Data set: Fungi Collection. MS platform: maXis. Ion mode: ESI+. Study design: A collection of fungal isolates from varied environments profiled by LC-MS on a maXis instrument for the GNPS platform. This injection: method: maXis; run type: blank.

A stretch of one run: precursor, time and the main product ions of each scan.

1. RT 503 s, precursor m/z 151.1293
120.0823:0.352 121.0936:0.148 133.9531:0.250 134.0905:0.392 134.9605:0.127 135.1064:1.000 148.1101:0.145 151.1328:0.432

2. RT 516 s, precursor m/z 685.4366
665.4083:0.025 685.4336:1.000

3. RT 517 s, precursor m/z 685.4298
495.2402:0.035 683.4836:0.060 685.4241:1.000

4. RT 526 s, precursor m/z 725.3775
439.2126:0.066 685.4340:1.000 686.4398:0.430 687.3828:0.067 687.4355:0.105

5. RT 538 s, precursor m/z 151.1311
107.0700:0.106 118.0623:0.179 120.0826:0.287 134.0970:0.255 135.1051:1.000 136.1030:0.242 137.1162:0.118 151.1307:0.350

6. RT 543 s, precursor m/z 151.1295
106.0603:0.110 107.0673:0.067 120.0806:0.137 133.0716:0.059 134.0935:0.362 135.1045:1.000 136.1044:0.257 151.1305:0.315

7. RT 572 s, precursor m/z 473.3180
150.0095:0.116 159.0033:0.102 160.0040:0.127 199.0624:0.117 200.0638:0.660 201.0556:0.162 202.0597:0.382 268.1278:0.174 270.9722:0.144 473.3159:1.000

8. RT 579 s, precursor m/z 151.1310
93.0723:0.082 120.0817:0.318 124.9775:0.098 133.9584:0.133 134.0979:0.654 135.1029:1.000 136.1068:0.317 151.1309:0.729

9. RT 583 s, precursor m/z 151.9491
105.9658:0.099 107.9653:0.056 120.0775:0.112 121.0766:0.050 132.9438:0.091 133.9546:0.061 134.0950:0.188 135.1030:0.811 136.1053:0.250 150.1267:1.000

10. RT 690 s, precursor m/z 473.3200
150.0022:0.084 159.9931:0.096 161.0108:0.085 162.0102:0.095 199.0539:0.177 200.0621:0.545 201.0549:0.092 202.0605:0.151 268.1233:0.122 473.3180:1.000

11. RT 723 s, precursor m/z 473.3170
160.0052:0.078 189.0395:0.074 199.0597:0.132 200.0628:0.503 202.0468:0.068 202.0672:0.233 269.1174:0.075 270.1322:0.076 337.1989:0.076 473.3159:1.000
